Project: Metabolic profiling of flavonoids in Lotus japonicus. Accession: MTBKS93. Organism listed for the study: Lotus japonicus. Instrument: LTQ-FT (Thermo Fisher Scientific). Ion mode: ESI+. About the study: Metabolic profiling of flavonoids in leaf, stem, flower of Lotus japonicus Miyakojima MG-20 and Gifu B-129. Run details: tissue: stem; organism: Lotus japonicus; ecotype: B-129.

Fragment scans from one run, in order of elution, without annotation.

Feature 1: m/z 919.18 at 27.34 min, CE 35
# peak_mz int
383.94 89
384.90 794
385.96 76
470.93 178
485.93 141
486.88 1000
487.87 119
611.50 117
612.79 90
791.77 140

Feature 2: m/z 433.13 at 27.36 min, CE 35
# peak_mz int
126.90 1000
127.89 50
144.82 44
144.99 32
162.75 43
270.88 23
288.76 68
306.86 48

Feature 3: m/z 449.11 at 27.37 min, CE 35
# peak_mz int
286.98 1000
287.96 149

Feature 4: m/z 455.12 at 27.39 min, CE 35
# peak_mz int
267.05 164
311.09 263
329.00 1000
330.05 155
353.09 122
393.00 623
394.01 105
395.04 617
396.09 126
437.06 114

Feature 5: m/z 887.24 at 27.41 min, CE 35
# peak_mz int
455.08 1000

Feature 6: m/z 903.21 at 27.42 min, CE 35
# peak_mz int
350.96 312
352.04 47
368.91 665
369.91 91
452.97 136
470.91 1000
471.89 151
614.74 78
758.83 254
759.85 89

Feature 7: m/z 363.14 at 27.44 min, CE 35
# peak_mz int
346.00 1000
347.01 139

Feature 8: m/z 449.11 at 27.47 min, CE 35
# peak_mz int
286.96 1000
287.99 156

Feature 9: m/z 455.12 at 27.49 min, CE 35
# peak_mz int
185.03 114
266.99 125
311.01 215
329.05 1000
330.07 139
353.00 133
393.09 566
394.05 101
395.07 649
396.03 118

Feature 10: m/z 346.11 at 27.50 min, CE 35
# peak_mz int
139.83 98
147.00 137
147.95 111
164.86 142
165.95 115
284.00 667
285.05 139
302.00 181
327.93 1000
328.93 203

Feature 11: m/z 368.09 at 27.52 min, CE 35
# peak_mz int
226.94 35
270.91 57
281.96 146
306.06 42
324.00 1000
325.00 133
334.96 56

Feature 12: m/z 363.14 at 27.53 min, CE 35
# peak_mz int
346.01 1000
347.01 120

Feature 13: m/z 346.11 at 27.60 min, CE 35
# peak_mz int
139.91 172
247.81 67
283.95 535
284.93 91
285.18 74
302.05 202
327.99 1000
328.77 78
328.91 104
329.09 92

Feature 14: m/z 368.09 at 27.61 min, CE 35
# peak_mz int
226.96 29
271.01 68
282.00 124
283.01 24
306.00 41
324.08 1000
325.09 154

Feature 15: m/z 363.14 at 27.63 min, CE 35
# peak_mz int
346.00 1000
346.98 113

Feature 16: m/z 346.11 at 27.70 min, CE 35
# peak_mz int
139.99 95
205.90 60
263.90 78
284.04 515
284.91 78
285.09 85
302.11 116
311.16 61
328.01 1000
328.99 181

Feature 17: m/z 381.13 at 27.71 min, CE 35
# peak_mz int
201.90 68
311.92 297
312.87 50
313.85 30
364.05 1000
365.01 113

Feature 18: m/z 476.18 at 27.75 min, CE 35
# peak_mz int
146.97 361
165.01 585
188.96 193
206.96 258
260.99 110
279.00 1000
296.88 129
308.91 242
311.98 126
326.59 289

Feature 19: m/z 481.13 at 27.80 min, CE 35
# peak_mz int
184.95 24
298.94 31
317.01 1000
318.00 221
319.06 21
349.08 63
438.87 24
439.90 129
457.55 20

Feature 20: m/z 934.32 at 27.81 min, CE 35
# peak_mz int
279.00 117
296.86 20
309.12 25
326.63 79
475.92 1000
704.32 27

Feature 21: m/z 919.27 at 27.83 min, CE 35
# peak_mz int
287.01 1000
308.83 27
432.96 928
449.00 46
459.24 35
594.91 735
610.78 34
756.86 438
838.82 27
900.86 29

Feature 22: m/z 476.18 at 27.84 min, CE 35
# peak_mz int
146.91 405
164.92 708
188.94 204
206.93 312
260.96 236
279.03 1000
296.79 209
308.84 346
326.59 409
343.95 195

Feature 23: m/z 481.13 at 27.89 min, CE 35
# peak_mz int
299.04 33
317.08 1000
318.04 119
348.99 45
439.80 45
439.99 43

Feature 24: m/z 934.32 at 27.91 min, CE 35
# peak_mz int
279.04 51
296.65 20
326.20 24
326.61 46
475.91 1000

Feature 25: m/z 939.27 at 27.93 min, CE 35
# peak_mz int
316.95 20
481.09 1000

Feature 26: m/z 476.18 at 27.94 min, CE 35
# peak_mz int
146.90 435
164.99 776
188.98 235
207.00 278
279.01 1000
296.87 195
308.70 283
308.94 289
312.00 173
326.62 463

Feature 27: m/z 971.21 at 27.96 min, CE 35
# peak_mz int
380.99 430
511.95 270
512.95 1000
513.91 225
643.82 352
644.91 284
674.85 247
806.92 417
838.88 644
839.92 242

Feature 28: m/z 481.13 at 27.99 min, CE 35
# peak_mz int
184.87 30
299.05 34
317.00 1000
318.01 164
319.07 36
349.02 80
439.86 210
440.64 25
440.87 37

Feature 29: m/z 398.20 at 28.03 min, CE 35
# peak_mz int
182.99 99
200.94 245
218.87 1000
380.59 80

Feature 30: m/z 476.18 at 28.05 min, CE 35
# peak_mz int
146.99 368
164.95 580
188.99 198
206.97 245
279.00 1000
296.87 168
308.90 296
311.95 148
326.59 363
344.01 136

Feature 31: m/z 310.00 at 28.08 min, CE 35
# peak_mz int
201.84 145
203.87 252
243.99 362
244.95 229
245.91 688
246.94 205
267.81 671
280.91 198
281.90 1000
282.91 122

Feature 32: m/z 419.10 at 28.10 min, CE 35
# peak_mz int
273.09 154
287.07 1000
288.01 175

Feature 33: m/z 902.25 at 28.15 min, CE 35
# peak_mz int
273.81 276
273.98 278
291.77 237
419.00 235
449.06 199
453.79 1000
454.07 811
526.86 169
882.85 172
883.18 296

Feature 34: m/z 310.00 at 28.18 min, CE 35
# peak_mz int
201.94 170
203.86 217
243.91 259
244.96 146
246.00 716
246.99 175
267.86 581
280.96 107
281.90 1000
282.95 134

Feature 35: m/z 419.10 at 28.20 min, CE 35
# peak_mz int
273.08 101
286.96 1000
287.96 169

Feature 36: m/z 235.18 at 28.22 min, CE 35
# peak_mz int
85.96 1000
86.95 67

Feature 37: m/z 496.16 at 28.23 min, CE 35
# peak_mz int
345.91 21
346.11 20
357.02 21
419.58 21
447.96 262
448.96 61
450.97 57
477.04 37
477.95 1000
478.88 152

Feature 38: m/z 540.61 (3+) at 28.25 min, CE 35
# peak_mz int
491.26 136
497.71 62
509.68 118
525.40 109
582.54 54
679.73 86
736.33 1000
736.73 701
737.25 271
737.78 74

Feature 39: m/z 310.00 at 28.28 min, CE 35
# peak_mz int
176.82 90
203.91 200
243.95 301
245.02 147
246.00 640
246.99 149
267.87 513
280.88 95
281.91 1000
282.86 97

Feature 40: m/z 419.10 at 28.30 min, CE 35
# peak_mz int
273.04 50
287.01 1000
287.99 150

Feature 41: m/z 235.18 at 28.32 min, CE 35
# peak_mz int
85.95 1000
86.97 74
214.00 29

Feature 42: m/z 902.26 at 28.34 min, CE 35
# peak_mz int
273.73 313
273.95 365
291.93 495
302.88 175
448.89 263
453.90 1000
715.06 147
844.21 125
873.69 177
881.82 154

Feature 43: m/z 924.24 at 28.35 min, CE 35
# peak_mz int
476.13 396
477.07 79
721.09 24
776.18 32
778.13 1000
779.07 333
780.10 69
866.91 40
867.18 65
868.08 25

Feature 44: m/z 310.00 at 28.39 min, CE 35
# peak_mz int
201.90 121
203.83 224
243.95 304
244.95 198
245.91 642
246.92 178
267.83 571
280.91 125
281.90 1000
282.91 168

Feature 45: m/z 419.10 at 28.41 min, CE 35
# peak_mz int
273.06 49
286.95 1000
288.00 166

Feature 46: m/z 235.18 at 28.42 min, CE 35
# peak_mz int
85.92 1000
86.96 46

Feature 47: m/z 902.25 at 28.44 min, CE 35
# peak_mz int
273.99 288
291.88 270
292.12 283
303.05 204
448.91 260
453.55 544
453.91 1000
487.17 306
610.72 216
884.30 201

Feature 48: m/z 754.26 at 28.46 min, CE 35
# peak_mz int
423.95 51
456.77 123
577.99 256
579.00 53
588.56 53
588.98 232
590.04 1000
591.01 409
591.97 54
592.17 60

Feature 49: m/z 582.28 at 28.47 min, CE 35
# peak_mz int
227.05 442
388.74 1000
402.80 173
421.07 235
553.20 236
554.19 188
562.99 220
564.00 167
564.34 303
564.78 389

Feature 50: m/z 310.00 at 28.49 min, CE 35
# peak_mz int
201.83 104
203.94 206
243.95 356
244.96 208
245.96 644
246.90 248
267.81 620
280.88 121
281.90 1000
282.95 124

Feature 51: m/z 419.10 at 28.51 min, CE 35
# peak_mz int
273.05 52
286.99 1000
287.97 142

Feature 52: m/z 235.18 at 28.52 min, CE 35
# peak_mz int
85.92 1000
86.91 72
194.91 25

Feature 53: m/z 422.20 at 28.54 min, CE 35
# peak_mz int
175.90 42
274.05 89
275.03 33
276.01 160
287.02 118
288.05 102
289.01 232
293.01 1000
293.99 116
333.09 30

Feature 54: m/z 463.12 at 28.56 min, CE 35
# peak_mz int
301.03 1000
302.04 209

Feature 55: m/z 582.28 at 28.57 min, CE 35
# peak_mz int
227.00 375
388.66 1000
402.81 163
462.39 112
553.67 91
554.16 120
563.82 102
564.07 158
564.58 382
564.96 348

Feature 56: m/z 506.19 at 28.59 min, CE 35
# peak_mz int
176.96 489
195.00 1000
236.83 123
237.00 122
308.95 328
311.97 111
356.07 118
356.33 154
356.64 150
414.78 111

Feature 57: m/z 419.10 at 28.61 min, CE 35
# peak_mz int
273.01 61
287.00 1000
287.97 150

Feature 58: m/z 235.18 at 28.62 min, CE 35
# peak_mz int
85.95 1000
86.96 49

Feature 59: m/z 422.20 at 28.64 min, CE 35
# peak_mz int
175.95 49
273.04 44
274.05 111
275.97 166
276.96 44
286.99 79
287.97 82
289.00 250
293.05 1000
294.05 122

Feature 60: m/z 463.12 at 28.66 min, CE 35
# peak_mz int
301.05 1000
302.01 173

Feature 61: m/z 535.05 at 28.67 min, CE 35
# peak_mz int
410.99 64
471.79 99
472.88 1000
473.92 259
474.90 140
475.90 50
489.78 463
490.81 118
498.83 89
516.85 66

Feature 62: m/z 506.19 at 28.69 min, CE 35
# peak_mz int
177.00 525
194.96 919
308.99 335
312.03 195
384.44 197
414.78 1000
415.78 248
432.69 187
442.84 323
458.83 833

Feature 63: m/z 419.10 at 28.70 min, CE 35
# peak_mz int
273.09 80
287.01 1000
288.01 140

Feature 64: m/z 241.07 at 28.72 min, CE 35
# peak_mz int
194.96 510
204.99 135
222.91 1000

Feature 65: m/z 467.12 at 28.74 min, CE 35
# peak_mz int
287.01 26
301.04 42
302.04 75
303.05 102
304.01 70
305.00 780
324.02 22
431.06 32
449.05 1000
450.04 58

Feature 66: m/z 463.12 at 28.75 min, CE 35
# peak_mz int
301.09 1000
302.01 193

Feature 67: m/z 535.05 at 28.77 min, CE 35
# peak_mz int
411.00 51
471.86 80
472.87 1000
473.91 209
474.88 129
489.78 325
490.66 69
490.93 59
498.85 72
516.84 60

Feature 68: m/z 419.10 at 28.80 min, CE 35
# peak_mz int
273.02 127
286.98 1000
287.92 128

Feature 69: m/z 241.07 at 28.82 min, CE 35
# peak_mz int
194.96 482
205.00 136
222.86 1000

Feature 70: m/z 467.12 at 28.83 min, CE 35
# peak_mz int
286.91 27
287.08 26
301.09 71
302.10 120
303.04 123
304.03 55
304.93 1000
431.10 23
448.97 983
450.04 77

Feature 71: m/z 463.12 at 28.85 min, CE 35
# peak_mz int
301.00 1000
302.01 150

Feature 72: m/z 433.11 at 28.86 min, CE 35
# peak_mz int
286.98 1000
287.96 130

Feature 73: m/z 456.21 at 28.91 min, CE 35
# peak_mz int
162.89 105
262.93 61
302.74 57
320.77 635
321.68 44
338.79 1000
339.71 43
339.90 50
438.51 42
438.71 42

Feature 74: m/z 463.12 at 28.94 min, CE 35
# peak_mz int
301.07 1000
302.01 164

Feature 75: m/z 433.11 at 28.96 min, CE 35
# peak_mz int
271.00 21
287.01 1000
288.00 131

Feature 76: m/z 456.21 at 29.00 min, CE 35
# peak_mz int
144.92 42
162.87 135
262.97 65
320.77 583
321.83 94
338.74 1000
339.51 52
339.83 53
438.34 57
438.63 75

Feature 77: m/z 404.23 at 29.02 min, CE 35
# peak_mz int
123.00 50
188.96 121
207.09 224
224.86 1000
306.80 23
368.34 31
368.67 48
369.04 33
385.84 70
386.49 210

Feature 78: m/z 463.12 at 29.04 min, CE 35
# peak_mz int
301.01 1000
301.99 174

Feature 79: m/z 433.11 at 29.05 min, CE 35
# peak_mz int
287.00 1000
287.98 138

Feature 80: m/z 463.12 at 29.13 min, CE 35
# peak_mz int
301.05 1000
301.97 143

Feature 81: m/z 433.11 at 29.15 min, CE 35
# peak_mz int
286.99 1000
287.95 146

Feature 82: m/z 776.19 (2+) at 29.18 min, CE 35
# peak_mz int
286.84 330
287.08 292
487.00 642
487.58 353
560.06 543
560.47 372
702.96 1000
703.50 799
703.93 351
1226.97 496

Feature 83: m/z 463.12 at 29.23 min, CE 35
# peak_mz int
301.01 1000
302.00 165

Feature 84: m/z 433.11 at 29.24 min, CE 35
# peak_mz int
271.01 24
287.00 1000
287.98 149

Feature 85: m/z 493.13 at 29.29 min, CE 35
# peak_mz int
331.00 1000
332.01 170

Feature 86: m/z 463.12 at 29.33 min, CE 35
# peak_mz int
301.05 1000
302.00 173

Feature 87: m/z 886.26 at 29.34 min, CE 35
# peak_mz int
273.89 245
287.00 55
292.00 180
432.74 69
433.04 210
453.86 1000
594.73 51
595.01 48
599.94 66
740.03 50

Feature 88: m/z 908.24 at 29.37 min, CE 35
# peak_mz int
476.07 532
477.00 95
477.21 83
704.94 41
705.22 26
762.14 1000
763.09 445
764.11 100
851.13 89
852.18 37

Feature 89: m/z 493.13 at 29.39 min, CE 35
# peak_mz int
331.01 1000
332.05 147

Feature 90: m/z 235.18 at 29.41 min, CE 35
# peak_mz int
85.96 1000
87.00 54
213.91 31
215.04 21

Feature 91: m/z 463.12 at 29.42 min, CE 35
# peak_mz int
301.01 1000
302.00 139
389.54 20

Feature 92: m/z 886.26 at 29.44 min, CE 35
# peak_mz int
273.91 281
286.97 137
291.87 264
432.92 156
449.03 71
453.82 1000
594.78 68
599.68 67
739.92 73
829.94 68

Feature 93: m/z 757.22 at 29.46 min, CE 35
# peak_mz int
287.01 872
432.88 1000
448.93 26
594.83 294
639.93 25
736.97 21

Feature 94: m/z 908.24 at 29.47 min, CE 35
# peak_mz int
419.09 27
476.04 457
477.08 90
705.14 42
762.13 1000
763.02 323
763.93 63
764.21 59
851.06 72
852.14 33

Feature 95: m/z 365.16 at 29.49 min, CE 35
# peak_mz int
126.86 45
230.83 252
248.79 637
249.95 37
302.92 40
319.45 38
320.59 535
321.72 42
347.97 1000
349.03 94

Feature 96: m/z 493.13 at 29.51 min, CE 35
# peak_mz int
331.00 1000
332.00 162

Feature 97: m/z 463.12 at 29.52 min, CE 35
# peak_mz int
301.01 1000
301.99 175

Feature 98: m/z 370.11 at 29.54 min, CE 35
# peak_mz int
226.87 169
270.91 346
271.96 90
284.04 207
299.08 365
300.14 46
326.01 1000
327.05 140
343.00 490
343.99 99

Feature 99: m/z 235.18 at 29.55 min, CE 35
# peak_mz int
85.91 1000
86.91 35
194.97 21
213.86 99
215.08 60

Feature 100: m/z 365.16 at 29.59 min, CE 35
# peak_mz int
126.96 46
230.79 274
231.96 28
248.78 732
249.84 60
303.00 35
320.56 564
321.54 53
348.01 1000
349.10 130

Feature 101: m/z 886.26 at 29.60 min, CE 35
# peak_mz int
273.86 263
286.94 74
291.92 262
432.95 187
453.86 1000
578.19 57
594.71 144
737.92 52
829.22 57
829.41 66

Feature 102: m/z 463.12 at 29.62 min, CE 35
# peak_mz int
301.08 1000
302.08 176

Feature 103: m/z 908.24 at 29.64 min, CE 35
# peak_mz int
476.09 384
477.15 69
705.05 25
762.14 1000
763.05 371
764.04 96
851.12 55

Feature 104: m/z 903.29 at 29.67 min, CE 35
# peak_mz int
292.01 199
453.85 277
472.08 1000
516.97 144
739.91 216
740.13 218
762.31 176
821.12 193
843.52 198
883.25 322

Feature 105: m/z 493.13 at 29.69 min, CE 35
# peak_mz int
331.05 1000
332.02 201

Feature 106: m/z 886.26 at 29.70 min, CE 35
# peak_mz int
273.82 258
286.88 163
291.95 250
397.02 26
432.80 135
432.99 141
453.85 1000
594.40 54
594.82 127
739.99 30

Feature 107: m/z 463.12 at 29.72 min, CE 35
# peak_mz int
301.09 1000
302.00 146
389.50 44

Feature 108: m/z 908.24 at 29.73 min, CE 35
# peak_mz int
476.07 442
477.09 77
705.09 30
762.09 1000
763.07 342
764.09 75
851.10 63
852.06 22

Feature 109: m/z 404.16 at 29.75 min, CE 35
# peak_mz int
139.97 105
188.01 372
224.08 50
284.11 62
306.10 47
368.09 62
368.86 47
386.00 1000
387.04 225
387.45 52

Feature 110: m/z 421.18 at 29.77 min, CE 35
# peak_mz int
273.08 74
403.97 1000
404.96 29

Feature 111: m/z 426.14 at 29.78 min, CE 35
# peak_mz int
282.01 166
324.10 65
329.00 43
364.09 1000
365.11 172
366.13 307
367.02 54
408.09 179
408.83 32
409.05 62

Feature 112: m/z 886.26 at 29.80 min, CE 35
# peak_mz int
273.83 246
287.01 135
291.94 212
361.12 29
432.90 180
435.74 29
453.86 1000
594.79 150
856.86 44
867.98 32

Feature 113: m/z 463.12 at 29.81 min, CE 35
# peak_mz int
301.02 1000
302.03 140

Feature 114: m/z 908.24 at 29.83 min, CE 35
# peak_mz int
476.10 382
477.13 70
705.07 32
762.05 1000
763.06 326
764.13 75
851.08 51
852.24 22

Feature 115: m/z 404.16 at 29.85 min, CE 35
# peak_mz int
140.00 80
187.94 466
188.98 60
223.94 75
287.92 81
368.03 137
368.23 73
386.06 1000
386.82 186
387.08 178

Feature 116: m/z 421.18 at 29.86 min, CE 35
# peak_mz int
273.05 58
287.99 25
403.91 1000
404.95 34

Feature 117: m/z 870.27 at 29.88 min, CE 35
# peak_mz int
257.95 204
276.09 130
287.00 86
405.83 112
437.95 1000
758.72 71
829.76 95
852.14 110
852.35 100
853.20 87

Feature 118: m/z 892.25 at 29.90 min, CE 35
# peak_mz int
401.18 23
460.06 370
461.06 81
746.13 1000
747.10 337
748.09 71
